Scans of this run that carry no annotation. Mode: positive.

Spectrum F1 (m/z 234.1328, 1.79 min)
234.132; 100 | 133.064; 26 | 132.056; 13 | 146.073; 7 | 134.070; 3 | 140.082; 3 | 216.121; 2 | 147.078; 2 | 160.092; 2 | 170.072; 1 | 174.109; 1 | 141.003; 1 | 110.042; 1 | 109.075; 1 | 123.055; 1 | 118.042; 1 | 91.024; 1 | 120.057; 1

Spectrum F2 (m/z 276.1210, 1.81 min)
188.051; 100 | 146.037; 67 | 144.056; 22 | 159.069; 14 | 189.055; 10 | 170.037; 9 | 205.076; 7 | 118.039; 6 | 132.058; 4 | 130.039; 4 | 143.049; 4 | 185.085; 3 | 117.044; 3 | 142.040; 3 | 147.036; 3 | 105.045; 3 | 173.112; 2 | 120.053; 2 | 176.917; 2 | 152.046; 2

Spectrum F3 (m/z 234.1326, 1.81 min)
234.133; 100 | 133.064; 29 | 132.057; 11 | 146.075; 5 | 147.080; 3 | 134.069; 3 | 170.076; 1 | 118.039; 1 | 160.093; 1 | 168.058; 1 | 131.061; 1 | 155.015; 1 | 86.067; 1 | 155.041; 1 | 177.037; 1 | 126.981; 1 | 200.035; 1

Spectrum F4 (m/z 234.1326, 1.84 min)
234.133; 100 | 133.064; 30 | 132.056; 14 | 146.073; 3 | 134.068; 2 | 147.081; 1 | 216.117; 1 | 83.019; 1 | 120.054; 1 | 103.024; 1

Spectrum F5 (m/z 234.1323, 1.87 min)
234.133; 100 | 133.064; 24 | 132.057; 15 | 146.073; 9 | 134.070; 4 | 216.121; 3 | 142.978; 2 | 130.975; 2 | 136.906; 2 | 98.964; 2 | 100.940; 2 | 115.928; 2 | 110.046; 2 | 96.015; 2 | 84.929; 2 | 132.991; 2

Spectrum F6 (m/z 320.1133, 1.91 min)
188.052; 100 | 146.037; 45 | 159.069; 38 | 130.041; 35 | 170.038; 18 | 144.055; 16 | 132.054; 13 | 189.054; 12 | 143.021; 12 | 199.067; 10 | 274.108; 10 | 171.068; 9 | 205.078; 9 | 118.037; 7 | 86.068; 7 | 169.057; 7 | 131.047; 6 | 225.048; 5 | 95.032; 5 | 247.071; 5 | 117.046; 5 | 160.075; 5

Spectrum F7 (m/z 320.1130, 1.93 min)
188.051; 100 | 146.036; 42 | 130.040; 24 | 159.068; 15 | 132.056; 14 | 189.055; 12 | 170.036; 11 | 274.105; 10 | 143.020; 9 | 169.055; 9 | 86.067; 9 | 144.057; 7 | 171.072; 7 | 187.096; 6 | 130.978; 6 | 143.046; 5 | 243.061; 5 | 152.965; 5 | 205.086; 5 | 239.070; 5 | 85.010; 4 | 197.048; 4 | 217.018; 4 | 211.069; 4 | 160.075; 4 | 156.056; 4 | 157.055; 4 | 221.071; 4 | 225.047; 4 | 110.041; 4 | 182.039; 4 | 260.086; 3 | 196.059; 3 | 158.061; 3 | 171.046; 3

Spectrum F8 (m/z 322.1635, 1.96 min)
188.051; 100 | 322.161; 65 | 146.037; 43 | 170.041; 20 | 159.068; 18 | 144.059; 16 | 143.021; 13 | 130.040; 12 | 158.064; 12 | 118.038; 11 | 243.069; 7 | 242.144; 7 | 189.053; 7 | 205.077; 6 | 156.050; 6 | 120.052; 6 | 132.055; 6 | 157.054; 5 | 88.010; 5 | 237.106; 5 | 218.024; 5 | 84.050; 5 | 274.101; 5 | 225.047; 5 | 168.059; 4

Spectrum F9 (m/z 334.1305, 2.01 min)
188.051; 100 | 159.070; 18 | 146.037; 17 | 130.040; 12 | 270.110; 12 | 170.038; 11 | 189.056; 10 | 205.078; 10 | 153.045; 9 | 102.028; 8 | 86.067; 8 | 132.057; 7 | 84.014; 7 | 120.055; 6 | 203.065; 6 | 139.024; 5 | 225.087; 4 | 271.113; 4 | 129.077; 4 | 144.056; 4 | 125.045; 4 | 232.115; 4 | 175.097; 3 | 222.136; 3 | 212.109; 3 | 252.115; 3 | 118.038; 3 | 187.068; 3 | 206.141; 3 | 135.078; 3 | 142.949; 3 | 188.135; 3 | 206.105; 3 | 190.055; 3 | 214.902; 3 | 263.057; 3

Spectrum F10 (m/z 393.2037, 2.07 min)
393.203; 100 | 120.055; 15 | 110.044; 5 | 133.036; 4 | 86.068; 4 | 223.088; 4 | 224.088; 3 | 281.145; 3 | 377.141; 3 | 121.059; 3 | 322.167; 3 | 263.085; 3

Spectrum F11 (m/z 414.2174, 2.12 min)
282.168; 100 | 124.062; 64 | 156.054; 41 | 236.161; 27 | 168.054; 26 | 110.045; 17 | 283.171; 11 | 229.137; 6 | 125.066; 6 | 238.175; 6 | 187.086; 5 | 220.160; 5 | 221.145; 5 | 237.161; 5 | 157.057; 5 | 209.152; 4 | 203.080; 4 | 169.057; 4 | 86.067; 4 | 95.032; 3 | 116.044; 3 | 228.121; 3 | 122.047; 3 | 112.060; 3 | 414.212; 3 | 263.044; 3 | 173.109; 3 | 183.093; 3 | 72.048; 3 | 288.108; 3 | 227.108; 2 | 280.190; 2 | 200.122; 2 | 181.076; 2 | 352.174; 2 | 247.128; 2

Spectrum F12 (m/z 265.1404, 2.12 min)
120.055; 100 | 72.049; 48 | 166.066; 21 | 116.046; 9 | 93.040; 7 | 84.930; 5 | 70.034; 5 | 136.036; 5 | 86.067; 5 | 162.979; 4 | 116.972; 4 | 91.024; 4 | 105.019; 3 | 144.967; 3 | 133.077; 3 | 195.062; 3 | 149.040; 3 | 172.047; 3

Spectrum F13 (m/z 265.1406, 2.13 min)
120.055; 100 | 72.049; 39 | 166.066; 19 | 116.044; 6 | 70.032; 6 | 121.059; 6 | 103.026; 5 | 107.023; 4 | 149.037; 4 | 91.023; 3 | 84.048; 3 | 86.067; 3 | 98.949; 3 | 110.044; 2 | 77.008; 2 | 93.041; 2 | 146.035; 2

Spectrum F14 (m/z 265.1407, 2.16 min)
120.055; 100 | 72.049; 59 | 166.065; 24 | 121.058; 8 | 103.026; 8 | 131.024; 4 | 149.036; 4 | 73.052; 3 | 116.044; 2 | 70.033; 2

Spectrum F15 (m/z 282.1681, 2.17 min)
236.160; 100 | 110.044; 18 | 237.162; 12 | 221.147; 10 | 209.146; 9 | 282.166; 9 | 95.032; 5 | 127.087; 5 | 99.053; 4 | 218.149; 4 | 165.082; 4 | 71.055; 3 | 83.029; 2 | 109.053; 2 | 266.160; 2 | 84.050; 2 | 147.096; 2 | 148.054; 2

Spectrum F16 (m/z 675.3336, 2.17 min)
317.134; 100 | 318.138; 19 | 246.094; 17 | 675.332; 15 | 228.081; 11 | 155.060; 10 | 331.188; 10 | 212.086; 7 | 359.187; 6 | 299.122; 5 | 456.241; 4 | 189.067; 4 | 220.073; 4 | 430.224; 3 | 201.070; 3 | 169.115; 2 | 171.055; 2 | 217.098; 2 | 202.062; 2 | 428.250; 2 | 415.213; 2 | 161.067; 2 | 552.275; 2

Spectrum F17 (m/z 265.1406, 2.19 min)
120.055; 100 | 72.049; 62 | 166.065; 21 | 103.026; 9 | 121.058; 7 | 131.025; 4 | 116.044; 3 | 107.023; 3 | 149.038; 3 | 167.067; 2 | 105.041; 2

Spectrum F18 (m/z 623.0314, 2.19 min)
623.032; 100 | 540.002; 79 | 477.985; 27 | 558.014; 22 | 393.963; 16 | 475.989; 15 | 455.982; 14 | 413.971; 11 | 415.965; 9 | 331.943; 9 | 541.003; 8 | 351.951; 6 | 457.978; 4 | 289.928; 4 | 353.947; 4

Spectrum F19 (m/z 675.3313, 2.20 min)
317.135; 100 | 318.138; 17 | 228.084; 17 | 675.330; 12 | 246.093; 11 | 331.189; 8 | 155.059; 6 | 415.208; 6 | 212.087; 5 | 326.159; 5 | 197.110; 5 | 359.179; 4 | 169.113; 4 | 313.142; 4 | 202.062; 4 | 299.128; 3 | 360.185; 3 | 171.059; 3 | 203.084; 3 | 456.240; 3 | 229.090; 3 | 393.205; 3 | 343.156; 3 | 171.095; 2 | 220.079; 2 | 311.189; 2 | 332.136; 2 | 570.288; 2 | 332.192; 2 | 86.065; 2 | 673.272; 2 | 287.129; 2 | 181.081; 2 | 366.161; 2 | 245.114; 2 | 498.262; 2

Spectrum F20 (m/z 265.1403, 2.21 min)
120.054; 100 | 72.049; 36 | 116.045; 12 | 166.067; 11 | 103.026; 10 | 121.039; 9 | 121.059; 6 | 84.998; 6 | 70.032; 5 | 84.051; 3 | 136.013; 3 | 91.024; 3 | 131.022; 3 | 146.039; 3 | 250.126; 3 | 110.044; 3 | 152.050; 3 | 97.939; 3 | 146.093; 3 | 204.126; 3 | 136.906; 3 | 105.042; 3 | 144.973; 2 | 145.077; 2 | 164.088; 2 | 95.027; 2 | 162.073; 2 | 204.079; 2 | 176.950; 2 | 186.107; 2 | 86.065; 2 | 129.077; 2 | 132.044; 2

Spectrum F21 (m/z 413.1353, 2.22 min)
136.038; 100 | 162.019; 65 | 281.085; 29 | 110.044; 8 | 137.040; 6 | 116.046; 6 | 282.089; 5 | 120.040; 5 | 171.091; 4 | 163.022; 4 | 201.106; 4 | 86.066; 3 | 213.108; 3 | 143.095; 2 | 70.033; 2 | 203.081; 2 | 236.162; 2 | 199.086; 2 | 129.076; 2 | 411.214; 2 | 175.100; 2 | 169.112; 2

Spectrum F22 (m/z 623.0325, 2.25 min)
623.032; 100 | 540.004; 80 | 477.984; 26 | 558.016; 25 | 475.991; 14 | 455.983; 13 | 393.964; 12 | 415.967; 11 | 331.944; 10 | 413.970; 9 | 541.003; 6 | 351.949; 6 | 457.977; 6 | 353.948; 5 | 125.965; 4

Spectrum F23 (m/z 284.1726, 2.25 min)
238.070; 100 | 170.060; 47 | 124.049; 28 | 239.075; 16 | 106.037; 9 | 284.171; 6 | 171.061; 6 | 95.020; 6 | 160.018; 5 | 152.047; 4 | 240.181; 4 | 192.158; 3 | 112.050; 3 | 210.075; 3 | 240.075; 3 | 236.156; 3 | 84.051; 2 | 110.047; 2 | 107.023; 2

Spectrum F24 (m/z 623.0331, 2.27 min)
623.031; 100 | 540.003; 97 | 477.985; 36 | 558.014; 26 | 393.963; 20 | 475.990; 18 | 331.944; 16 | 455.982; 15 | 413.971; 12 | 415.966; 11 | 541.008; 10 | 351.953; 7 | 289.929; 5 | 395.958; 5 | 290.914; 5 | 457.974; 4 | 333.939; 4 | 329.946; 4 | 353.947; 4 | 373.958; 4 | 269.922; 4

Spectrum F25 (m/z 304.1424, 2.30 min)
286.131; 100 | 204.047; 52 | 304.142; 48 | 158.074; 25 | 258.134; 21 | 287.134; 16 | 205.049; 8 | 202.069; 8 | 172.090; 7 | 174.057; 7 | 133.064; 5 | 212.127; 5 | 218.063; 4 | 203.074; 3 | 160.054; 3 | 110.045; 2 | 224.127; 2 | 288.135; 2

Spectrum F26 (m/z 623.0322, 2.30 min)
623.031; 100 | 540.003; 81 | 477.983; 34 | 558.015; 26 | 475.989; 19 | 455.982; 18 | 393.963; 15 | 413.970; 11 | 331.944; 10 | 415.965; 10 | 541.006; 9 | 351.951; 6 | 457.985; 5 | 353.945; 5 | 373.956; 5 | 478.976; 4 | 287.934; 4

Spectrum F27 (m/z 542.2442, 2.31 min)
227.086; 100 | 199.089; 35 | 342.156; 25 | 298.125; 17 | 116.044; 13 | 183.056; 9 | 228.088; 9 | 70.032; 9 | 169.077; 7 | 324.146; 6 | 245.099; 6 | 200.093; 5 | 299.129; 5 | 141.079; 5 | 270.129; 5 | 201.102; 4 | 129.076; 4 | 86.067; 4 | 413.195; 4 | 155.057; 3 | 280.115; 3 | 120.055; 3 | 343.158; 3 | 244.114; 3 | 409.169; 3 | 226.098; 3 | 213.070; 3 | 169.112; 3 | 213.108; 3 | 313.109; 2 | 71.036; 2 | 183.130; 2 | 130.027; 2 | 240.081; 2 | 256.121; 2 | 229.092; 2

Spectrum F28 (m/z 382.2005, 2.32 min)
110.044; 100 | 269.146; 15 | 251.099; 11 | 223.138; 8 | 215.121; 8 | 156.054; 5 | 111.047; 5 | 382.199; 4 | 223.101; 3 | 251.138; 3 | 178.114; 3 | 138.041; 3 | 233.085; 3 | 205.091; 2 | 192.059; 2 | 364.191; 2 | 93.016; 2 | 269.112; 2 | 209.084; 2 | 70.032; 2

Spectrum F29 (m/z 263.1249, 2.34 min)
120.055; 100 | 116.044; 27 | 103.026; 13 | 70.033; 6 | 121.059; 5 | 86.067; 5 | 263.125; 4 | 110.044; 4 | 84.051; 4 | 117.047; 3 | 144.969; 3 | 149.065; 3 | 93.036; 2 | 162.982; 2 | 118.040; 2 | 173.093; 2 | 95.056; 2

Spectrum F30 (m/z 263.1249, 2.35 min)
120.055; 100 | 116.044; 25 | 70.033; 11 | 103.027; 10 | 121.058; 5 | 93.040; 2 | 104.030; 2 | 84.052; 2 | 110.046; 2

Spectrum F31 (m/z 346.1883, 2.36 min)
187.088; 100 | 142.062; 48 | 127.062; 29 | 169.076; 22 | 141.080; 14 | 129.077; 12 | 152.047; 12 | 201.105; 11 | 86.068; 11 | 72.048; 9 | 156.079; 8 | 215.050; 7 | 116.045; 7 | 188.092; 7 | 128.044; 7 | 215.086; 7 | 132.079; 6 | 87.069; 6 | 183.091; 6 | 218.174; 6 | 120.054; 5 | 214.099; 5 | 170.058; 5 | 186.106; 5 | 200.121; 5 | 143.095; 5 | 84.051; 4 | 110.041; 4 | 245.171; 4 | 175.098; 4 | 109.995; 4 | 197.106; 4 | 173.073; 4 | 184.053; 4 | 88.010; 4 | 155.059; 4

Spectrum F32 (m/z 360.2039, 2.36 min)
201.105; 100 | 183.092; 78 | 346.155; 71 | 86.066; 40 | 102.027; 38 | 156.080; 35 | 129.078; 30 | 138.066; 28 | 132.078; 18 | 120.056; 18 | 194.985; 17 | 70.032; 17 | 110.043; 15 | 185.144; 14 | 202.107; 14 | 84.015; 13 | 72.049; 13 | 84.052; 13 | 129.042; 12 | 328.147; 11 | 156.052; 11 | 130.024; 10 | 143.096; 9 | 358.190; 9 | 143.067; 9 | 116.043; 9 | 95.056; 8 | 112.063; 8 | 110.068; 8 | 139.071; 8 | 186.096; 8 | 216.109; 8 | 87.070; 7 | 157.112; 7 | 230.125; 7 | 248.083; 7

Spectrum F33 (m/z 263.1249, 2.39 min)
120.055; 100 | 116.044; 34 | 103.027; 14 | 121.058; 8 | 70.033; 8 | 93.042; 3 | 91.025; 3

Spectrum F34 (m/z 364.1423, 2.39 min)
194.984; 100 | 120.055; 40 | 170.133; 29 | 192.118; 24 | 129.076; 15 | 217.101; 15 | 84.051; 13 | 176.975; 10 | 70.033; 10 | 156.053; 9 | 116.045; 9 | 86.065; 8 | 210.127; 8 | 84.015; 8 | 157.976; 8 | 163.029; 8 | 136.053; 8 | 237.119; 7 | 337.201; 7 | 110.042; 7 | 238.070; 6 | 117.045; 6 | 164.083; 6 | 165.034; 5 | 319.156; 5 | 191.067; 5 | 319.183; 5 | 347.154; 5 | 304.146; 5 | 174.051; 5 | 197.083; 5 | 305.189; 5 | 171.091; 5 | 218.105; 5 | 278.126; 5 | 136.014; 5

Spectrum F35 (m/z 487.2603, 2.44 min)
129.077; 100 | 226.138; 58 | 357.240; 57 | 213.069; 49 | 203.084; 33 | 487.255; 32 | 86.067; 30 | 240.119; 25 | 185.072; 23 | 102.027; 22 | 231.080; 22 | 260.183; 20 | 485.344; 18 | 201.106; 18 | 229.105; 17 | 195.057; 16 | 132.078; 15 | 422.736; 15 | 130.025; 15 | 360.128; 15 | 116.045; 14 | 74.029; 14 | 324.107; 13 | 130.081; 13 | 173.071; 13 | 354.239; 13 | 469.252; 12 | 84.050; 12 | 254.133; 11 | 358.246; 11 | 159.054; 11 | 258.129; 10 | 342.120; 10 | 261.130; 10 | 244.119; 10 | 155.059; 10

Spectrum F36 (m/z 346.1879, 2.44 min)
187.088; 100 | 142.062; 42 | 127.061; 18 | 72.048; 14 | 169.076; 12 | 86.067; 8 | 188.091; 8 | 170.060; 7 | 88.009; 6 | 141.079; 5 | 201.105; 5 | 84.050; 4 | 129.077; 4 | 132.076; 4 | 128.045; 4 | 215.085; 3 | 188.053; 3 | 218.170; 3 | 110.043; 3 | 144.116; 3 | 128.065; 3 | 152.047; 2 | 97.995; 2 | 166.066; 2 | 96.052; 2 | 230.089; 2 | 143.067; 2

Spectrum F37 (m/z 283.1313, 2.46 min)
283.131; 100 | 239.138; 50 | 170.076; 27 | 211.106; 25 | 222.110; 12 | 172.092; 11 | 155.062; 8 | 184.091; 8 | 240.142; 7 | 194.076; 6 | 171.081; 6 | 196.092; 5 | 80.019; 5 | 197.088; 4 | 212.107; 4 | 209.089; 4 | 183.073; 4 | 210.109; 4 | 110.044; 4 | 207.082; 3 | 181.069; 3 | 144.057; 3 | 195.080; 3 | 169.054; 3 | 193.072; 3 | 84.050; 3 | 159.082; 3 | 237.124; 3 | 206.078; 3 | 153.046; 3 | 120.056; 3 | 156.053; 2 | 128.037; 2 | 237.086; 2 | 198.072; 2 | 185.086; 2

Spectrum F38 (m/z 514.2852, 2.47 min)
169.112; 100 | 197.110; 74 | 314.196; 57 | 129.077; 29 | 86.066; 23 | 70.034; 22 | 169.075; 22 | 170.115; 17 | 201.106; 16 | 173.072; 16 | 201.069; 16 | 116.045; 15 | 185.073; 13 | 302.124; 11 | 155.059; 11 | 315.202; 11 | 215.123; 11 | 280.117; 11 | 217.132; 10 | 243.117; 10 | 187.087; 10 | 213.102; 10 | 229.103; 9 | 198.111; 9 | 173.103; 9 | 141.078; 8 | 228.116; 8 | 246.130; 8 | 199.160; 8 | 110.044; 8 | 270.084; 8 | 512.255; 8 | 213.073; 8 | 102.028; 7 | 171.090; 7 | 215.085; 7

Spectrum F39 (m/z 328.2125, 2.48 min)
215.122; 100 | 229.138; 93 | 70.033; 47 | 86.066; 22 | 164.072; 21 | 183.130; 13 | 326.154; 12 | 169.113; 11 | 216.124; 10 | 72.049; 9 | 110.044; 8 | 230.139; 7 | 129.077; 6 | 262.132; 6 | 231.085; 6 | 204.083; 6 | 98.033; 6 | 168.082; 6 | 130.024; 5 | 111.029; 5 | 138.069; 5 | 150.069; 4 | 120.055; 4 | 116.044; 4 | 187.124; 4 | 84.050; 4 | 152.083; 3 | 71.036; 3 | 130.061; 3 | 175.098; 3 | 129.042; 3 | 199.055; 3 | 197.110; 3 | 284.167; 3 | 142.025; 3 | 127.061; 2

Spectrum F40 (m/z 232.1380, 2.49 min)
118.024; 100 | 90.025; 42 | 72.012; 27 | 88.010; 27 | 188.087; 6 | 160.090; 6 | 91.027; 6 | 130.041; 5 | 98.945; 5 | 70.033; 4 | 119.031; 3 | 144.055; 3 | 146.071; 3 | 105.046; 3 | 121.078; 3 | 81.040; 3 | 169.061; 3 | 95.059; 3 | 100.009; 3 | 133.037; 2 | 103.030; 2 | 73.010; 2 | 86.067; 2 | 120.051; 2

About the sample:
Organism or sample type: Cortinarius anomalus
Acquired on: impact HD
Setting: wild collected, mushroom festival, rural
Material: mushroom fruiting body tissue
Extract: methanol
Data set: Mount Pisgah Mushrooms 2019 Samples
Tags: Mushrooms, Mount Pisgah
